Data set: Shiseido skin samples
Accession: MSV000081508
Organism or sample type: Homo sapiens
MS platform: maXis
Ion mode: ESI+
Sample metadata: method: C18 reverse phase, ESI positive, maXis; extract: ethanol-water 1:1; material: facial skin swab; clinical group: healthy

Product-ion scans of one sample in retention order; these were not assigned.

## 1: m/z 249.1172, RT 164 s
(111.1136;0.02) (121.0089;0.02) (123.1176;0.01) (129.0714;0.03) (131.0872;0.02) (141.0713;0.01) (144.0557;0.01) (154.0227;0.02) (159.0332;0.02) (159.0818;0.02)
(161.0621;0.03) (161.0970;0.04) (163.0625;0.03) (171.0770;0.01) (174.0756;0.03) (183.0779;0.03) (187.0725;0.09) (198.2137;0.03) (199.0803;0.01) (202.0846;0.02)
(204.0773;0.06) (205.0830;0.02) (206.0913;0.01) (207.0547;0.03) (216.0735;0.03) (219.0798;0.02) (221.1638;0.02) (226.1999;0.02) (226.9951;0.01) (227.1035;0.12)
(233.0498;0.03) (233.0715;0.03) (234.0870;0.01) (235.0786;0.02) (240.1602;0.02) (249.1174;1.00)

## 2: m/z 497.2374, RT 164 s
(185.1721;0.06) (187.0820;0.06) (229.9312;0.09) (237.9836;0.09) (244.1129;0.09) (245.0117;0.07) (260.0585;0.06) (262.1351;0.07) (275.1262;0.09) (285.0237;0.07)
(288.1540;0.07) (321.1320;0.08) (322.1323;0.06) (329.1724;0.11) (336.8938;0.06) (340.9787;0.08) (376.1795;0.07) (382.8687;0.05) (383.8217;0.07) (388.0809;0.08)
(393.2367;0.06) (409.0588;0.08) (434.9482;0.07) (437.2418;0.20) (438.2217;0.09) (453.1991;0.15) (466.3219;0.06) (468.9590;0.06) (482.2623;0.30) (483.2831;0.10)
(484.8484;0.08) (489.4771;0.11) (492.9790;0.10) (495.2419;1.00) (495.3106;0.06) (497.2373;0.85)

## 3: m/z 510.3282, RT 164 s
(167.1067;0.25) (184.1324;0.18) (207.0498;0.31) (213.1605;0.18) (228.0724;0.28) (231.1191;0.25) (233.1625;0.19) (235.1045;0.19) (239.0892;0.22) (247.0146;0.20)
(249.1188;0.25) (253.8400;0.27) (260.1585;0.30) (293.1337;0.18) (296.8701;0.28) (323.1513;0.26) (329.1772;0.27) (344.1909;0.15) (348.2599;0.20) (361.2062;0.17)
(366.9940;0.15) (391.0468;0.25) (393.1971;0.21) (409.2681;0.21) (424.1349;0.30) (446.0081;0.15) (446.8736;0.22) (450.9633;0.33) (451.9529;0.24) (479.2216;0.29)
(493.8303;0.15) (494.2810;0.16) (503.0403;0.17) (507.4967;1.00) (507.9973;0.21) (508.6802;0.31)

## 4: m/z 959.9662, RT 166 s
(120.0666;0.13) (267.0734;0.09) (294.1813;0.09) (322.9640;0.06) (354.2116;0.08) (358.9917;0.07) (381.1566;0.09) (388.1929;0.05) (420.1541;0.07) (457.1798;0.13)
(490.9210;0.11) (498.4919;0.10) (507.4956;0.14) (520.5206;0.09) (527.2777;0.09) (549.1794;0.05) (549.2089;0.06) (596.2393;0.05) (599.9354;0.12) (601.9396;0.08)
(619.9604;0.09) (659.9279;0.07) (769.7362;0.07) (805.9307;0.09) (816.0699;0.08) (830.7121;0.07) (838.9049;0.06) (849.1176;0.08) (867.8432;0.08) (885.2861;0.05)
(922.0096;0.06) (955.9640;0.10) (957.9627;0.07) (958.0217;0.09) (958.4027;0.07) (959.9683;1.00)

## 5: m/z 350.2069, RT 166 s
(86.1088;0.25) (102.0558;0.22) (123.1155;0.65) (151.0230;0.19) (159.0635;0.47) (184.0957;0.19) (184.1324;0.12) (185.1233;0.28) (188.0997;0.16) (189.1111;0.20)
(202.1096;1.00) (203.1105;0.13) (206.0872;0.12) (210.9527;0.19) (216.1237;0.52) (243.1480;0.21) (250.1498;0.24) (260.9116;0.34) (272.8755;0.08) (277.1392;0.06)
(277.9062;0.16) (278.1776;0.15) (309.2021;0.21) (312.9512;0.17) (315.1499;0.19) (322.9631;0.12) (324.8732;0.18) (331.2187;0.19) (332.0066;0.07) (332.1912;0.22)
(339.0572;0.19) (341.2392;0.14) (346.0276;0.12) (348.1775;0.23) (348.2119;0.14) (348.6969;0.23)

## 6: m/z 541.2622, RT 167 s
(140.0557;0.01) (175.0558;0.01) (191.0731;0.01) (260.1147;0.01) (377.0056;0.01) (389.0673;0.01) (410.1257;0.01) (455.1470;0.01) (461.8612;0.01) (498.4890;0.01)
(516.2820;0.01) (527.4937;0.01) (535.0114;0.01) (541.2618;1.00)

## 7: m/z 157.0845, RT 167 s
(157.0833;1.00) (157.5102;0.08) (157.5670;0.05)

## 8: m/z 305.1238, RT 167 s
(93.0808;0.07) (135.1159;0.09) (163.0022;0.11) (186.1057;0.13) (202.1048;0.11) (207.0594;0.18) (209.1141;0.07) (210.0747;0.09) (233.0702;0.16) (239.1415;0.12)
(248.9783;0.12) (251.0760;0.25) (252.9814;0.09) (259.0862;0.09) (259.1093;0.09) (261.0378;0.10) (277.0950;0.39) (280.1057;0.08) (282.1239;1.00) (282.9334;0.19)
(283.1259;0.13) (285.0192;0.10) (287.9374;0.12) (290.1716;0.06) (295.1081;0.09) (303.1104;0.08) (303.1798;0.04) (303.2050;0.05)

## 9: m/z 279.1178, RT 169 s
(138.0310;0.57) (160.9943;0.17) (176.0414;0.19) (178.9957;0.25) (220.0656;0.19) (222.0217;0.26) (240.0582;0.18) (245.2197;0.19) (249.0327;0.19) (249.3102;0.14)
(257.0981;0.20) (263.0955;0.26) (269.9277;0.35) (277.0755;0.17) (277.2056;0.31) (279.1146;1.00)

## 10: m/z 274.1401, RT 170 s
(90.0628;0.56) (107.0694;0.49) (146.0682;0.46) (153.8161;0.27) (174.9453;0.11) (191.1133;0.54) (193.0608;0.24) (212.9168;0.17) (228.1417;0.44) (229.1525;1.00)
(234.9490;0.89) (237.0634;0.43) (250.9333;0.43) (251.9940;0.20) (253.0358;0.40) (254.9150;0.68) (255.1677;0.30) (256.1482;0.85) (257.2489;0.66) (257.9635;0.36)
(259.9055;0.31) (263.1123;0.25) (264.1193;0.65) (272.2619;0.68)

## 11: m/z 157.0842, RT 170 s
(95.0903;0.06) (102.9691;0.02) (116.9704;0.03) (123.0762;0.03) (133.9707;0.02) (135.0439;0.05) (138.9893;0.01) (146.0321;0.02) (152.0310;0.03) (157.0847;1.00)

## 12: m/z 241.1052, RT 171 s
(133.0848;0.14) (152.9469;0.22) (157.0840;0.22) (195.1288;0.13) (207.1381;0.13) (213.0613;0.04) (222.9719;0.22) (223.0385;0.18) (239.0923;0.19) (241.1067;1.00)

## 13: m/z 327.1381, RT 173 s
(137.0958;0.04) (181.0508;0.04) (182.0492;0.04) (189.0519;0.04) (193.0549;0.04) (202.1100;0.06) (205.1241;0.04) (207.0549;0.05) (208.0463;0.04) (209.0733;0.04)
(215.0631;0.04) (233.0707;0.17) (236.9411;0.04) (251.0836;0.08) (252.0867;0.06) (259.0884;0.04) (261.8287;0.04) (265.0939;0.04) (266.9464;0.04) (277.0969;0.11)
(278.0929;0.08) (282.1242;0.04) (283.0958;0.03) (284.1462;0.03) (294.0819;0.06) (304.1363;1.00) (305.1350;0.12) (306.0710;0.04) (306.1352;0.09) (309.0731;0.04)
(315.0229;0.08) (317.0703;0.04) (321.1322;0.07) (325.0958;0.06) (325.2643;0.06) (327.1353;0.14)

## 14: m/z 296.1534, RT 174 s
(102.0887;0.03) (133.1079;0.03) (173.1238;0.03) (175.0945;0.03) (177.1102;0.07) (181.0468;0.03) (198.9609;0.02) (201.0577;0.02) (202.1014;0.04) (202.1330;0.03)
(203.0671;0.03) (204.1142;0.03) (206.9870;0.03) (207.0355;0.03) (215.0950;0.04) (220.9113;0.02) (234.1244;0.02) (249.1174;0.05) (267.0026;0.03) (273.1338;0.04)
(274.1634;0.04) (278.9886;0.03) (286.1501;0.03) (287.1470;0.05) (294.1461;0.12) (296.1517;1.00)

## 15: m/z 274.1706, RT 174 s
(83.9116;0.09) (89.0612;0.75) (102.0670;0.47) (109.1000;0.05) (124.9301;0.09) (125.1041;0.53) (133.0880;0.93) (136.0773;0.27) (152.0667;0.42) (177.1133;0.21)
(181.0567;0.39) (200.9993;0.47) (218.8168;0.09) (234.0352;0.40) (234.9485;0.16) (246.9397;0.38) (247.0826;0.27) (250.0079;0.24) (257.1913;0.23) (257.2401;0.45)
(257.9809;0.06) (258.0755;0.32) (258.2498;0.41) (262.9384;0.52) (264.0582;0.52) (269.9077;0.11) (270.0967;0.33) (274.1743;1.00)

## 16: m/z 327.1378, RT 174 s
(112.0742;0.17) (133.0808;0.22) (170.1188;0.67) (180.0961;0.37) (182.0504;0.34) (189.0483;0.33) (191.1468;0.17) (195.0217;0.14) (202.0998;0.21) (207.9961;0.24)
(225.0634;0.23) (230.1389;0.19) (233.0767;0.28) (236.1086;0.17) (239.8746;0.26) (240.0518;0.28) (241.0804;0.28) (249.0899;0.19) (249.1091;0.23) (259.0793;0.24)
(266.0553;0.30) (277.0908;0.43) (278.1059;0.25) (281.1827;0.16) (282.0883;0.21) (285.0438;0.22) (295.1230;0.23) (297.1584;0.19) (304.1373;1.00) (308.8876;0.22)
(310.3550;0.22) (314.1150;0.54) (321.1291;0.36) (325.1622;0.25) (325.2740;0.41) (325.3203;0.26)

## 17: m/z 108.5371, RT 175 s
(88.5118;0.48) (90.5274;0.37) (98.5142;1.00)

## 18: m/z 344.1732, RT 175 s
(95.0744;0.06) (114.0546;0.11) (121.0848;0.06) (141.0919;0.06) (157.0798;0.03) (163.0729;0.07) (178.0294;0.13) (180.0790;0.07) (181.0532;0.07) (187.9632;0.03)
(188.0679;0.10) (190.9671;0.12) (199.0588;0.06) (245.0499;0.09) (248.9362;0.08) (254.1409;1.00) (255.1350;0.11) (256.1474;0.18) (278.0861;0.13) (290.0920;0.10)
(301.2093;0.08) (307.1279;0.06) (309.2151;0.08) (312.0501;0.06) (317.1484;0.07) (319.0320;0.07) (321.0747;0.10) (325.2218;0.04) (325.3019;0.05) (326.1710;0.05)
(327.1634;0.07) (327.1953;0.08) (328.0222;0.06) (344.1703;0.27)

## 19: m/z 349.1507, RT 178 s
(124.1239;0.11) (145.0186;0.05) (163.0278;0.08) (175.0908;0.07) (189.0441;0.06) (205.0367;0.07) (207.0529;0.11) (211.0677;0.08) (216.1198;0.05) (229.1486;0.10)
(235.0755;0.08) (239.1125;0.06) (242.9081;0.08) (251.0845;0.14) (265.1317;0.06) (266.8537;0.07) (267.9824;0.05) (277.0948;0.33) (280.0877;0.07) (285.1998;0.06)
(291.0958;0.11) (293.8590;0.06) (303.1053;0.12) (316.1615;0.09) (319.1077;0.06) (321.1298;0.12) (323.9081;0.10) (326.1480;1.00) (326.6512;0.21) (327.1588;0.10)
(328.1447;0.06) (331.2100;0.06) (333.2369;0.06) (339.6831;0.06) (347.1401;0.09) (347.1988;0.07)

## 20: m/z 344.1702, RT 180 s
(95.0854;0.14) (111.0821;0.18) (115.0598;0.19) (133.0629;0.31) (147.1168;0.17) (163.0719;0.32) (181.0004;0.16) (181.0503;0.18) (206.1017;0.14) (209.1172;0.16)
(218.1906;0.25) (227.1368;0.13) (238.0320;0.16) (246.1283;0.16) (252.9794;0.10) (254.1432;1.00) (255.1439;0.16) (268.1919;0.14) (285.1087;0.11) (287.9867;0.10)
(288.1512;0.13) (291.1541;0.14) (299.0862;0.11) (301.1268;0.18) (301.1558;0.09) (304.2234;0.10) (308.8480;0.20) (319.7800;0.15) (325.1425;0.10) (325.2321;0.10)
(326.1730;0.10) (327.0157;0.15) (327.1515;0.11) (327.2856;0.13) (328.2140;0.10) (344.1659;0.24)

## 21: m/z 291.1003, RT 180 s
(123.1130;0.30) (137.0634;0.09) (157.0835;1.00) (163.0744;0.37) (181.0520;0.24) (187.9993;0.27) (194.9139;0.22) (218.0334;0.28) (228.8939;0.19) (233.1753;0.36)
(234.1105;0.28) (239.0565;0.31) (252.0950;0.19) (253.0404;0.22) (269.9240;0.38) (272.9650;0.25) (274.1852;0.22) (282.0892;0.37) (289.1658;0.34)

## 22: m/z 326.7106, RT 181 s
(89.0603;1.00) (89.0936;0.08) (90.0586;0.10) (109.0638;0.09) (124.0854;0.08) (131.0694;0.13) (133.0876;1.00) (134.0898;0.17) (142.0937;0.10) (144.0807;0.14)
(166.0916;0.13) (167.0685;0.06) (177.1142;0.97) (183.0553;0.07) (188.1043;0.07) (191.0061;0.06) (199.1263;0.13) (200.1271;0.11) (210.1135;0.15) (221.1396;0.44)
(222.1335;0.11) (243.1539;0.07) (246.0759;0.11) (265.1969;0.07) (267.0831;0.06) (283.1713;0.22) (287.1484;0.09) (308.9089;0.08) (318.2034;0.17) (318.6990;0.18)

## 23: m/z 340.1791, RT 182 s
(85.0700;0.02) (89.0574;0.02) (95.0860;0.03) (120.0787;0.01) (133.0845;0.01) (167.0915;0.02) (188.1106;0.02) (222.1347;0.02) (232.0531;0.01) (246.0443;0.02)
(249.1917;0.02) (283.1820;0.02) (284.8644;0.02) (285.8686;0.01) (295.2052;0.02) (299.0901;0.01) (305.1715;0.02) (311.9150;0.01) (318.8809;0.02) (320.2148;0.01)
(324.1378;0.02) (325.2228;0.02) (330.1939;0.03) (331.2364;0.01) (333.0533;0.01) (338.1761;0.03) (338.6672;0.02) (340.1776;1.00)

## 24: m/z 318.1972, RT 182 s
(87.0463;0.07) (89.0590;0.72) (90.0631;0.09) (107.0687;0.02) (113.0607;0.07) (131.0630;0.04) (133.0867;1.00) (147.0754;0.07) (155.1019;0.07) (174.0712;0.05)
(177.1127;0.65) (178.1215;0.08) (188.1250;0.06) (216.9773;0.04) (222.1435;0.04) (234.9064;0.05) (240.0794;0.08) (253.0785;0.05) (267.0872;0.09) (276.9579;0.03)
(279.0851;0.10) (281.1202;0.08) (283.1773;0.09) (284.1728;0.07) (290.8986;0.06) (299.8805;0.07) (302.1568;0.05) (308.9018;0.05) (309.2083;0.07)

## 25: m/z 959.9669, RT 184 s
(157.0785;0.21) (341.9011;0.17) (356.9671;0.09) (370.1072;0.10) (392.1497;0.19) (442.4931;0.13) (445.1217;0.07) (489.0464;0.16) (507.5017;0.13) (584.9594;0.08)
(601.9372;0.20) (640.7725;0.17) (653.7568;0.09) (668.7344;0.09) (694.7225;0.08) (706.5397;0.16) (724.5438;0.11) (728.6857;0.20) (732.3462;0.10) (751.7238;0.19)
(754.3570;0.08) (762.0903;0.17) (784.7662;0.12) (814.1826;0.11) (822.7908;0.08) (825.9865;0.16) (828.8033;0.11) (831.3275;0.16) (869.1488;0.11) (876.7775;0.09)
(941.5050;0.16) (949.9941;0.13) (950.9929;0.16) (954.1555;0.16) (957.9818;0.49) (959.9663;1.00)

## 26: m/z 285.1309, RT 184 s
(123.1174;0.41) (123.1326;0.29) (133.1415;0.28) (145.0837;0.06) (157.0848;0.29) (163.9583;0.24) (164.9842;0.19) (172.1173;0.07) (178.1278;0.21) (199.2115;0.08)
(217.0887;0.18) (223.1176;0.05) (224.1619;0.18) (225.1516;0.16) (240.9568;0.31) (257.1302;0.16) (261.0388;0.20) (266.9449;0.26) (269.2472;0.19) (283.2615;0.13)
(285.1296;1.00)

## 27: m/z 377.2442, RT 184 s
(127.0405;0.14) (133.0853;0.17) (133.1032;0.19) (143.0065;0.13) (161.0596;0.16) (164.0734;0.18) (167.0734;0.15) (177.0889;0.15) (193.0438;0.15) (193.0783;0.16)
(194.0887;0.17) (195.1021;0.15) (200.0396;0.21) (205.1235;0.13) (210.1110;0.13) (217.0302;0.18) (221.1210;0.23) (222.0350;0.16) (222.1215;0.16) (227.1230;0.20)
(247.1043;0.22) (248.1381;0.14) (256.0705;0.17) (260.1518;0.14) (262.9413;0.16) (286.1039;0.13) (307.1452;0.14) (310.0890;0.52) (311.0837;0.24) (316.1916;0.14)
(323.8531;0.13) (342.1393;0.18) (356.8625;0.20) (375.2333;0.23) (375.6562;0.19) (377.2423;1.00)

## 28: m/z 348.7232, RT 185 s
(81.0663;0.07) (89.0601;0.80) (90.0618;0.08) (111.0726;0.07) (124.0797;0.10) (131.0715;0.06) (133.0876;1.00) (162.0669;0.06) (166.0958;0.05) (170.0406;0.07)
(175.0954;0.09) (177.1112;0.71) (178.1138;0.07) (188.1046;0.06) (195.1241;0.07) (197.1098;0.10) (199.1226;0.16) (203.0484;0.10) (221.1388;0.15) (223.1441;0.06)
(243.1551;0.07) (265.1719;0.06) (283.1721;0.10) (299.1364;0.08) (303.1860;0.05) (304.8931;0.05) (305.1570;0.07) (310.0840;0.07) (314.2303;0.05) (327.2053;0.08)
(333.1874;0.05) (340.2084;0.14) (340.7172;0.11) (347.1542;0.06)

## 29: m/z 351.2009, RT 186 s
(89.0583;1.00) (101.0518;0.15) (133.0676;0.15) (133.0853;0.58) (134.0876;0.34) (144.0755;0.25) (145.0478;0.18) (175.0944;0.14) (177.1110;0.27) (178.1176;0.31)
(187.0931;0.17) (187.1463;0.17) (188.0987;0.19) (191.0576;0.16) (195.1242;0.22) (199.1250;0.17) (208.1191;0.15) (223.1035;0.13) (224.0858;0.16) (238.9889;0.25)
(243.1487;0.17) (265.1640;0.26) (269.9270;0.21) (271.1681;0.13) (275.8481;0.21) (293.1778;0.17) (296.9410;0.17) (306.9731;0.19) (315.2048;0.17) (320.9774;0.15)
(321.3815;0.15) (331.2093;0.14) (338.8824;0.15) (340.9490;0.16) (349.1884;0.35) (349.2175;0.27)

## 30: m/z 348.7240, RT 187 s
(80.0534;0.41) (89.0600;1.00) (119.0533;0.07) (129.0617;0.25) (133.0860;0.36) (138.0533;0.33) (139.0394;0.34) (151.1084;0.33) (177.1115;0.79) (188.0262;0.15)
(203.9648;0.29) (209.0434;0.10) (210.1122;0.40) (221.1438;0.34) (235.1062;0.29) (243.1281;0.45) (250.9539;0.33) (262.1283;0.44) (265.0032;0.31) (283.1929;0.44)
(286.1859;0.26) (288.8741;0.34) (304.2040;0.47) (306.8741;0.32) (310.0827;0.33) (314.8773;0.11) (327.0828;0.19) (329.9828;0.45) (331.2088;0.27) (335.7619;0.29)
(340.2291;0.52) (347.0459;0.24)

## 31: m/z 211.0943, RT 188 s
(162.0122;0.09) (174.9733;0.07) (175.1005;0.11) (179.0688;0.16) (191.9634;0.08) (194.0880;0.10) (211.0916;1.00)

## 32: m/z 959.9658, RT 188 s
(240.9785;0.12) (248.9157;0.12) (302.9895;0.09) (364.9538;0.09) (378.4346;0.13) (403.1113;0.11) (453.5288;0.10) (462.5230;0.18) (511.1786;0.14) (579.9478;0.10)
(624.5665;0.13) (628.1516;0.12) (643.8725;0.10) (656.3439;0.08) (670.8804;0.14) (683.3089;0.13) (694.1607;0.15) (715.0064;0.12) (754.9036;0.09) (765.3108;0.09)
(769.7156;0.11) (769.9155;0.19) (780.9512;0.09) (781.5250;0.15) (813.9728;0.10) (814.6823;0.10) (826.8768;0.08) (832.5079;0.08) (849.1064;0.08) (849.4019;0.07)
(850.0275;0.14) (922.0316;0.08) (930.4709;0.16) (957.9874;0.17) (958.0511;0.33) (959.9690;1.00)

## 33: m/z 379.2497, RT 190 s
(80.0564;0.21) (89.0598;0.79) (107.0707;0.49) (110.0697;0.20) (133.0891;1.00) (166.0895;0.20) (173.0806;0.18) (175.0944;0.25) (177.1113;0.79) (188.1035;0.41)
(189.0449;0.17) (193.0649;0.32) (196.0843;0.28) (210.1155;0.41) (221.1388;0.60) (232.1315;0.58) (233.0713;0.40) (240.1096;0.29) (246.1091;0.18) (250.1397;0.19)
(254.1395;0.26) (262.1280;0.37) (273.8599;0.19) (277.0956;0.48) (284.1446;0.23) (295.1139;0.27) (327.1942;0.33) (337.6726;0.24) (359.6899;0.18) (360.1242;0.19)
(362.2185;0.32) (363.2372;0.30) (373.2088;0.89) (377.2424;0.22)

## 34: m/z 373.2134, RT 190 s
(89.0650;0.14) (133.0835;1.00) (134.0933;0.15) (143.0822;0.18) (147.0693;0.22) (177.1109;0.31) (178.1193;0.25) (199.1250;0.29) (211.0165;0.21) (221.0155;0.22)
(261.1336;0.17) (261.9133;0.31) (265.1339;0.30) (272.0303;0.28) (284.1347;0.15) (295.0377;0.17) (296.8699;0.27) (299.1836;0.14) (305.1058;0.26) (308.9424;0.24)
(313.2040;0.14) (326.0063;0.14) (327.2128;0.16) (331.2237;0.12) (333.2265;0.15) (338.0296;0.29) (340.9924;0.19) (352.8026;0.21) (356.9716;0.19) (371.2045;0.22)
(373.2128;0.12)

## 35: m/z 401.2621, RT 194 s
(89.0641;0.46) (133.0860;1.00) (134.0878;0.34) (142.0472;0.39) (157.0824;0.27) (177.1156;0.51) (193.0849;0.27) (209.0403;0.30) (221.1436;0.42) (256.9935;0.31)
(258.0077;0.31) (261.1575;0.24) (283.1761;0.23) (284.0695;0.32) (299.1183;0.35) (323.1666;0.22) (324.9425;0.32) (336.0737;0.26) (369.2174;0.22) (379.1038;0.30)
(381.2023;0.49) (384.2429;0.49) (392.7450;0.31) (393.7437;0.26) (395.2295;0.95) (399.0746;0.21)

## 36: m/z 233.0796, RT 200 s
(176.0113;0.53) (192.0032;0.59) (203.9121;0.61) (207.0585;1.00) (209.0276;0.82) (213.9202;0.50)

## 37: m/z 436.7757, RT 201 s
(89.0593;1.00) (103.0653;0.65) (147.0411;0.36) (175.0923;0.30) (177.1119;0.52) (178.1616;0.44) (194.1398;0.43) (209.0779;0.36) (217.0745;0.32) (220.0998;0.29)
(223.1304;0.51) (225.0628;0.24) (235.9963;0.55) (252.1406;0.39) (256.8813;0.29) (261.1306;0.34) (262.1689;0.69) (267.2005;0.25) (275.1442;0.29) (280.1693;0.38)
(306.1600;0.24) (321.0900;0.46) (328.0940;0.34) (335.0874;0.40) (341.2311;0.28) (343.1537;0.33) (349.1866;0.26) (363.9969;0.46) (371.2323;0.40) (375.4191;0.48)
(391.0329;0.36) (392.1826;0.55) (394.6923;0.54) (400.1750;0.58) (411.6898;0.38) (426.4534;0.37)

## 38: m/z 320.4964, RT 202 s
(133.0878;0.26) (139.0522;0.32) (161.0613;0.37) (163.0254;0.27) (174.0791;0.28) (177.1115;0.18) (181.0384;0.35) (189.0446;0.53) (190.0972;0.45) (196.0860;1.00)
(207.0515;0.19) (207.0705;0.25) (218.0995;0.23) (221.1405;0.20) (231.0640;0.33) (233.0687;0.85) (234.0760;0.22) (240.1136;0.30) (251.0870;0.45) (255.8782;0.18)
(262.1237;0.35) (263.0427;0.18) (263.1031;0.27) (267.0862;0.21) (277.0997;0.73) (284.1404;0.29) (289.8883;0.24) (305.2509;0.22)

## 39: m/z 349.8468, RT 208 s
(89.0613;0.29) (102.0703;0.09) (119.1031;0.07) (124.0780;0.12) (133.0849;1.00) (137.0610;0.09) (152.0620;0.11) (155.1006;0.08) (162.1187;0.08) (168.1069;0.07)
(174.0773;0.08) (175.0962;0.14) (176.1083;0.06) (177.1120;0.78) (178.1195;0.14) (180.1736;0.07) (182.9358;0.07) (189.0429;0.18) (207.0282;0.07) (218.1011;0.18)
(220.1299;0.07) (221.1347;0.17) (233.0681;0.13) (237.1325;0.07) (261.1295;0.06) (262.1288;0.08) (283.1793;0.07) (284.1771;0.07) (320.2727;0.08) (349.8428;0.23)

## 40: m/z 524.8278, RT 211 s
(87.0416;0.22) (89.0580;0.30) (113.0841;0.18) (126.0213;0.19) (130.0481;0.20) (133.0864;1.00) (170.0836;0.22) (175.0981;0.19) (177.1129;0.98) (178.1152;0.20)
(188.1077;0.27) (219.1228;0.31) (239.1742;0.22) (244.9088;0.21) (255.0792;0.22) (265.1706;0.23) (268.8861;0.23) (283.1725;0.44) (291.0380;0.21) (301.2240;0.24)
(305.1570;0.21) (311.1581;0.19) (312.0591;0.20) (320.9131;0.19) (327.2235;0.18) (338.1774;0.21) (341.1606;0.20) (344.2146;0.23) (353.2186;0.18) (379.1992;0.22)
(384.1959;0.26) (390.9938;0.20) (463.6586;0.24) (506.5905;0.24) (508.0130;0.24) (517.3168;0.19)
